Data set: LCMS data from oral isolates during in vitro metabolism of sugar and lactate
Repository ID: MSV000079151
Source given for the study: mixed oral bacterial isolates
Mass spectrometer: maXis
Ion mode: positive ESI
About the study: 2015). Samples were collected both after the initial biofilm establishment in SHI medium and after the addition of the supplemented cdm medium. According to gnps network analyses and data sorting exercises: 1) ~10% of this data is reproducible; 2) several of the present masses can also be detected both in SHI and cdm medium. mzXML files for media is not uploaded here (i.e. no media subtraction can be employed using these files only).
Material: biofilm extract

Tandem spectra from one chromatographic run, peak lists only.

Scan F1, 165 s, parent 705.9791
{"mz": [309.941,325.962,360.155,455.977,517.996,519.008,525.078,602.020,616.481,633.752,637.982,638.968,641.002,644.010,645.002,646.005,686.918,705.971], "rel": [134,123,116,118,111,111,146,384,132,118,120,125,153,1000,338,123,127,299]}

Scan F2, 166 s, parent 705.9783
{"mz": [305.994,333.933,453.952,467.846,512.464,521.605,523.529,527.462,565.948,591.528,602.016,603.024,644.007,645.017,645.985,657.921,685.963,705.974], "rel": [112,125,110,115,131,135,110,133,102,106,245,149,1000,104,106,104,112,127]}

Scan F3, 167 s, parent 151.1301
{"mz": [93.069,104.048,107.085,116.929,119.074,120.029,120.080,122.015,130.073,132.002,133.084,134.097,135.104,135.131,136.046,136.107,137.039,151.128], "rel": [75,56,57,58,71,62,133,53,56,112,64,342,1000,55,57,226,70,276]}

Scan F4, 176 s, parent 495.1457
{"mz": [131.010,142.938,143.912,156.085,183.074,199.087,237.069,239.092,243.116,256.015,265.097,283.107,375.196,376.204,377.202,407.100,415.191,495.146], "rel": [27,58,25,24,29,24,26,34,34,34,26,34,302,76,33,27,61,1000]}

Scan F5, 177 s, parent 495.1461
{"mz": [125.056,142.940,243.114,245.961,265.104,266.072,267.177,291.048,295.085,304.961,328.922,375.198,376.199,376.336,391.189,404.086,415.185,495.147], "rel": [80,150,112,69,103,66,75,74,68,78,86,450,104,74,80,100,115,1000]}

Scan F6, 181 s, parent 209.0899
{"mz": [97.988,103.052,107.049,119.072,120.080,122.086,143.085,149.059,151.039,155.079,156.984,163.087,164.088,166.085,167.090,179.011,189.018,197.025], "rel": [85,188,183,79,1000,81,108,131,107,93,79,236,135,276,128,108,86,99]}

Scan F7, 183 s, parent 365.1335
{"mz": [221.065,239.878,246.992,249.255,279.895,281.188,313.130,317.910,318.077,322.994,325.089,331.120,335.092,337.061,343.102,345.073,346.101,365.134], "rel": [128,133,146,133,177,126,153,126,128,144,130,137,168,137,212,124,146,1000]}

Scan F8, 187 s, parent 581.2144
{"mz": [159.011,177.022,195.032,205.013,211.143,223.026,241.031,267.098,285.108,325.071,353.066,371.080,372.085,389.088,415.153,427.036,575.087,576.086], "rel": [424,686,372,292,639,724,233,229,350,222,233,1000,408,406,444,231,583,215]}

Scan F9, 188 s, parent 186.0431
{"mz": [103.013,103.054,104.060,105.068,112.018,121.023,121.066,130.028,133.045,135.034,141.044,149.038,159.011,161.039,163.041,177.020,178.026,182.019], "rel": [132,709,196,463,471,1000,128,343,130,84,250,154,750,106,105,724,134,86]}

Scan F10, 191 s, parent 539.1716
{"mz": [142.935,159.006,177.020,195.061,223.030,264.954,286.065,353.069,371.079,391.984,414.032,419.225,420.229,421.255,460.219,514.543,537.127,539.172], "rel": [38,37,32,26,36,23,26,24,66,32,26,240,59,30,37,24,27,1000]}

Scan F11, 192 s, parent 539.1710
{"mz": [195.066,205.016,265.099,283.106,337.898,339.190,407.076,416.185,417.103,419.224,420.235,435.227,439.299,448.385,459.213,514.019,520.901,539.172], "rel": [28,36,67,30,33,36,32,31,39,333,107,31,35,30,28,30,34,1000]}

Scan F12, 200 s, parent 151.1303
{"mz": [93.071,107.066,110.004,112.007,117.932,120.081,122.017,122.096,132.005,133.091,134.094,135.104,136.107,137.116,142.973,148.130,149.011,151.131], "rel": [72,91,74,70,67,95,63,74,79,83,211,1000,173,72,79,80,93,185]}

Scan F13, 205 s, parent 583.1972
{"mz": [239.080,287.150,287.953,347.822,349.978,350.961,353.152,362.914,400.036,412.964,423.038,463.250,464.249,503.254,522.333,525.508,581.177,583.199], "rel": [36,38,35,40,39,34,40,34,35,43,37,262,60,32,35,33,41,1000]}

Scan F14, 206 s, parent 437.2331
{"mz": [159.970,168.083,183.980,184.950,232.947,249.890,260.117,294.894,337.942,350.965,368.852,374.916,396.022,397.874,412.236,415.966,427.022,437.234], "rel": [43,43,39,58,42,39,53,44,54,44,45,57,44,51,50,48,51,1000]}

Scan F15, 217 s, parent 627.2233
{"mz": [239.074,248.982,310.867,312.951,394.975,440.927,479.984,494.996,507.277,542.007,574.446,582.218,608.443,622.043,623.025,624.029,625.045,627.221], "rel": [115,112,127,190,123,125,117,133,154,173,115,138,123,310,115,662,246,1000]}

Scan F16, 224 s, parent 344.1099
{"mz": [98.974,105.038,145.015,155.000,163.076,168.134,183.144,202.927,228.032,233.066,240.103,246.004,251.076,296.151,304.142,327.725,342.243,344.112], "rel": [151,156,187,125,428,149,136,129,127,131,122,131,227,263,156,122,138,1000]}

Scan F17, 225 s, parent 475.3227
{"mz": [120.079,187.037,232.119,233.075,237.023,246.126,347.187,380.063,401.849,411.134,423.018,426.911,432.046,433.056,442.111,450.938,452.539,475.324], "rel": [75,89,72,95,75,68,68,90,81,68,68,72,81,93,129,72,68,1000]}

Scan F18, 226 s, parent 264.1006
{"mz": [115.033,120.080,151.048,160.050,162.051,164.799,165.036,168.044,169.054,190.056,199.060,209.031,225.075,233.084,245.129,250.107,255.050,264.102], "rel": [66,107,67,144,70,64,63,77,66,61,95,62,65,67,175,65,74,1000]}

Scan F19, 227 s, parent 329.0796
{"mz": [88.073,136.008,185.031,246.078,264.099,266.102,267.102,280.931,283.074,284.077,301.086,302.086,319.097,320.100,321.115,327.098,327.231,329.079], "rel": [97,104,93,107,93,116,106,93,576,205,1000,195,695,123,94,101,171,639]}

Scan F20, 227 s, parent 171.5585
{"mz": [91.053,110.973,115.037,115.961,120.045,128.050,129.050,137.032,138.056,142.044,145.925,147.023,150.013,151.045,159.041,160.051,160.134,169.057], "rel": [114,103,121,105,119,140,336,124,206,110,105,108,107,512,108,1000,123,641]}

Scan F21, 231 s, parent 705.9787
{"mz": [168.010,315.194,321.119,331.947,352.170,365.147,395.428,396.937,425.482,502.797,550.199,566.972,602.020,615.390,622.020,644.009,645.003,705.972], "rel": [123,127,145,143,125,141,143,121,123,150,118,152,368,134,152,1000,322,281]}

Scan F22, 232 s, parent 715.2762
{"mz": [262.114,287.123,312.990,331.987,342.177,346.976,412.006,440.927,441.985,501.865,513.235,596.319,602.498,614.353,615.367,645.161,646.021,715.274], "rel": [61,44,47,62,42,52,47,62,45,76,42,45,46,48,101,47,45,1000]}

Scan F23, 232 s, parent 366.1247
{"mz": [108.061,143.007,182.081,187.027,207.056,225.033,260.101,277.113,282.903,300.933,315.151,317.006,318.163,322.097,340.218,341.026,342.936,366.127], "rel": [137,139,137,125,130,164,130,134,144,162,157,125,303,159,137,155,134,1000]}

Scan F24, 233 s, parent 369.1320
{"mz": [132.104,151.029,166.960,170.088,195.904,257.006,309.132,318.166,319.000,327.235,328.937,329.005,348.004,348.806,348.999,355.951,358.006,369.134], "rel": [164,179,179,172,167,161,197,185,182,182,167,213,169,174,356,315,185,1000]}

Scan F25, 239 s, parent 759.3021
{"mz": [142.082,404.103,407.940,414.944,498.997,504.016,517.994,563.835,569.035,612.953,640.342,658.371,659.127,659.321,668.804,668.881,722.990,759.306], "rel": [85,82,106,85,84,91,75,82,87,85,85,99,78,106,88,96,93,1000]}

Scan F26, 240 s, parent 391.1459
{"mz": [104.995,149.026,150.026,164.911,193.989,259.088,272.083,335.047,340.175,340.673,348.858,349.012,350.010,354.707,358.016,360.006,371.960,391.147], "rel": [73,146,126,82,75,119,75,74,92,81,79,98,74,82,122,105,86,1000]}

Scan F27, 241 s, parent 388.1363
{"mz": [129.004,131.001,149.021,182.990,190.084,199.098,233.069,265.936,300.926,328.226,340.180,340.677,346.931,358.100,360.102,373.096,379.000,388.138], "rel": [706,521,908,739,563,529,647,613,496,521,840,849,513,487,496,487,622,1000]}

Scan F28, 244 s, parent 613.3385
{"mz": [107.970,258.975,262.088,289.912,295.058,410.904,417.205,442.027,463.693,471.746,490.970,504.995,526.001,548.940,566.602,593.548,606.251,613.340], "rel": [75,71,71,70,91,86,76,65,85,66,70,67,82,67,77,64,67,1000]}

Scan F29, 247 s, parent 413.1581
{"mz": [155.010,207.959,213.104,238.914,245.109,249.111,249.985,256.971,299.047,315.099,328.006,342.840,362.190,363.179,364.956,410.652,411.152,413.158], "rel": [95,72,75,89,71,79,81,73,72,72,76,85,304,80,87,105,83,1000]}

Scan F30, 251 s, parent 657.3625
{"mz": [282.013,369.086,384.780,446.200,447.942,500.506,505.979,521.551,539.996,542.598,551.264,583.785,592.254,602.022,622.045,623.044,637.407,657.366], "rel": [59,61,62,56,63,60,71,65,64,57,61,57,59,83,68,61,69,1000]}

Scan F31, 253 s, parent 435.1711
{"mz": [177.078,189.054,199.095,315.898,327.138,341.206,357.441,359.034,361.414,384.200,384.707,385.204,390.225,426.496,432.164,432.666,433.661,435.171], "rel": [42,46,38,44,41,37,37,36,57,209,148,85,37,48,110,132,41,1000]}

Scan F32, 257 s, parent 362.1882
{"mz": [116.055,147.956,155.070,188.106,219.942,232.134,239.004,276.913,289.004,311.109,319.939,322.189,330.086,335.105,339.000,359.684,360.245,362.190], "rel": [46,51,51,113,54,44,55,46,48,51,59,44,44,45,47,81,125,1000]}

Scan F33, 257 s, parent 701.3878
{"mz": [272.943,295.109,392.481,436.921,490.909,493.089,517.912,578.058,602.025,637.329,644.006,645.007,662.632,681.385,683.412,685.214,697.442,701.388], "rel": [46,58,51,61,57,47,48,40,89,54,393,50,58,40,42,56,45,1000]}

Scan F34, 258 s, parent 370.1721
{"mz": [149.128,161.899,183.953,195.150,236.977,251.930,276.979,310.986,320.987,322.901,325.104,328.991,335.327,339.004,349.002,355.948,368.134,368.180], "rel": [500,548,476,508,484,621,621,597,484,605,492,492,702,645,1000,637,500,541]}

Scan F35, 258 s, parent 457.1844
{"mz": [145.013,163.025,186.939,189.037,233.064,251.085,302.983,321.911,326.048,406.214,406.716,407.227,407.718,435.740,454.180,454.679,455.180,457.186], "rel": [55,47,34,35,55,49,36,35,34,110,87,113,51,34,77,65,82,1000]}

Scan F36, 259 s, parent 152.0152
{"mz": [92.045,100.958,106.000,106.064,107.068,111.002,112.009,118.963,119.034,120.080,124.023,125.023,134.095,135.103,136.105,150.015,150.127,152.016], "rel": [48,48,42,43,44,54,43,46,103,81,90,42,134,260,168,70,1000,724]}

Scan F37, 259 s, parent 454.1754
{"mz": [158.925,190.084,195.146,223.135,233.062,259.017,349.167,402.029,403.202,403.710,405.203,406.213,406.715,407.218,414.186,422.989,452.224,454.176], "rel": [201,184,229,201,314,235,238,221,329,320,198,1000,932,326,204,218,187,926]}

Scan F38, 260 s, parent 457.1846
{"mz": [228.104,230.950,250.038,253.968,301.033,305.918,342.067,367.020,385.975,386.887,406.217,406.722,412.398,417.201,454.181,454.676,455.684,457.184], "rel": [95,92,105,94,115,90,97,89,95,90,263,184,90,108,100,179,113,1000]}

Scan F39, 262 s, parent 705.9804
{"mz": [116.074,291.160,302.045,328.049,336.108,447.883,455.960,489.476,580.078,591.872,593.660,602.031,617.480,640.997,644.010,645.006,646.018,705.984], "rel": [128,137,128,139,119,112,119,105,119,139,110,159,132,141,1000,191,112,278]}

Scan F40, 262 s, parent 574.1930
{"mz": [99.011,107.966,166.027,254.032,365.968,414.150,440.059,470.821,483.546,514.223,519.498,523.226,523.733,524.710,528.198,572.029,572.199,574.189], "rel": [152,133,154,133,137,164,145,154,135,137,161,325,250,154,140,210,166,1000]}

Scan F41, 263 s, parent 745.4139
{"mz": [129.061,147.074,171.060,499.006,501.802,602.026,617.144,643.923,644.014,658.907,666.880,668.572,670.874,700.247,702.914,705.971,724.441,745.414], "rel": [94,61,51,54,49,65,51,46,53,50,49,52,72,47,60,60,47,1000]}

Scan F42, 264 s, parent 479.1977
{"mz": [233.069,251.079,370.685,419.236,421.292,428.227,428.734,429.732,430.228,431.480,436.218,436.742,448.220,458.185,476.186,476.693,477.201,479.196], "rel": [90,74,56,48,47,299,134,61,52,53,53,97,49,51,152,176,78,1000]}

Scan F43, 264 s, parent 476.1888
{"mz": [177.112,207.055,233.067,277.093,295.208,327.970,347.855,348.159,370.678,392.176,417.734,425.235,428.229,428.731,429.224,436.205,451.970,476.192], "rel": [104,116,211,131,107,101,87,93,113,93,121,103,1000,403,180,91,94,733]}

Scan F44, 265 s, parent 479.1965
{"mz": [228.994,229.953,290.926,339.983,345.077,357.851,366.140,370.073,399.459,406.185,428.727,432.025,436.226,476.187,476.684,477.222,477.689,479.199], "rel": [130,163,123,134,126,159,123,132,154,165,375,130,126,260,126,145,154,1000]}

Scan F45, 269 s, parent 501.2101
{"mz": [175.053,184.073,188.076,189.041,229.096,233.070,323.230,419.216,441.238,442.262,450.243,450.744,451.234,461.728,498.202,498.705,499.210,501.212], "rel": [56,104,57,60,144,77,72,62,67,58,352,347,109,57,148,187,110,1000]}

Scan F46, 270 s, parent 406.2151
{"mz": [133.087,135.004,209.912,210.118,216.023,255.140,256.056,280.728,288.031,293.184,306.071,320.980,339.099,368.081,370.054,376.989,403.683,406.216], "rel": [71,65,73,78,78,67,76,69,66,96,66,66,73,68,65,66,66,1000]}

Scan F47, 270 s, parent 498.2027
{"mz": [130.044,139.053,154.016,166.988,233.070,234.076,277.075,391.075,399.026,399.058,414.190,450.242,450.745,451.239,457.061,473.555,487.216,498.200], "rel": [104,119,105,111,188,113,115,104,113,107,107,1000,290,143,107,135,189,489]}

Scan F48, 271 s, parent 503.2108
{"mz": [126.969,130.065,183.091,184.074,188.067,211.086,229.096,230.103,283.139,284.146,356.163,421.971,444.970,485.205,486.180,501.208,501.707,503.214], "rel": [84,129,453,642,150,146,1000,227,159,94,224,107,92,101,119,445,178,237]}

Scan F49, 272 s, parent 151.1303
{"mz": [95.075,105.068,106.066,108.010,117.052,120.082,122.094,123.099,125.063,129.029,132.002,134.096,134.946,135.105,136.107,137.177,151.131], "rel": [46,37,52,46,30,168,44,56,39,58,47,300,58,1000,130,36,310]}

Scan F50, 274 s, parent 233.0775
{"mz": [118.963,128.991,131.001,131.982,142.080,143.078,160.989,186.178,191.974,194.015,197.014,198.994,207.110,207.967,209.993,211.096,225.036,233.079], "rel": [86,84,101,73,105,113,86,89,79,82,73,57,109,92,95,89,76,1000]}

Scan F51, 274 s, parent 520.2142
{"mz": [121.039,233.069,251.076,269.254,376.197,391.166,427.710,457.883,463.762,469.803,471.465,472.254,472.757,473.254,480.233,481.299,512.045,520.216], "rel": [150,247,174,136,150,144,140,156,150,146,144,1000,844,397,235,136,138,714]}

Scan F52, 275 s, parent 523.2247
{"mz": [145.018,348.163,355.015,440.986,458.795,472.258,472.761,473.065,473.259,478.056,483.235,489.010,520.218,520.718,521.149,521.237,521.710,523.220], "rel": [110,119,131,118,101,403,316,124,105,105,137,98,226,131,98,141,101,1000]}

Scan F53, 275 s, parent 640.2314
{"mz": [195.091,363.160,373.961,433.495,499.674,527.435,531.222,580.261,581.292,589.173,589.262,589.760,589.942,597.779,602.024,622.997,637.988,640.232], "rel": [150,152,158,150,168,168,158,307,165,186,245,222,196,160,457,152,181,1000]}

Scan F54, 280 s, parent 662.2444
{"mz": [173.084,254.911,365.135,518.003,529.796,536.224,537.894,563.438,564.842,581.988,612.284,615.830,622.018,641.522,643.600,659.739,659.987,662.250], "rel": [152,145,190,142,147,149,145,201,159,154,168,147,208,145,161,149,1000,464]}

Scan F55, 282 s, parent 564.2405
{"mz": [133.084,233.070,319.993,420.105,474.482,502.246,502.747,507.790,513.276,513.797,514.302,516.278,516.782,517.284,524.259,527.266,561.771,564.243], "rel": [75,107,108,79,76,130,133,87,139,250,148,1000,521,214,84,135,88,606]}

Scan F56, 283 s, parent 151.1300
{"mz": [91.054,105.031,105.070,106.920,109.009,110.978,115.054,120.081,122.092,132.995,134.069,134.096,134.945,135.103,136.108,138.153,148.114,151.131], "rel": [72,64,54,58,72,115,61,139,59,84,67,326,62,1000,118,59,56,252]}

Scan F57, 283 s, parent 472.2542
{"mz": [133.091,166.094,167.016,188.100,207.051,210.111,254.137,306.862,320.179,377.886,398.724,425.708,430.088,431.166,461.261,461.765,469.258,472.254], "rel": [52,61,49,122,53,54,46,46,50,54,52,52,47,52,100,55,87,1000]}

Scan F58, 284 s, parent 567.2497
{"mz": [121.083,189.043,327.851,328.230,395.927,414.689,483.454,484.408,507.281,507.784,516.280,516.783,524.263,527.787,547.765,564.244,564.737,567.251], "rel": [106,99,119,126,99,101,105,103,234,157,525,161,108,138,120,246,141,1000]}

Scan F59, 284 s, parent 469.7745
{"mz": [102.069,137.060,166.089,175.100,188.098,232.125,243.014,261.145,269.930,283.975,365.154,366.094,418.251,432.357,432.882,461.262,462.263,469.779], "rel": [517,517,623,552,570,500,509,544,535,544,509,552,596,509,623,1000,1000,579]}

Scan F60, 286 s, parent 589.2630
{"mz": [167.091,259.093,277.088,309.160,402.919,471.728,502.752,503.283,529.285,538.294,538.795,539.298,546.785,549.278,586.257,586.754,587.263,589.264], "rel": [55,48,75,53,51,49,59,58,50,387,405,124,53,49,132,98,184,1000]}
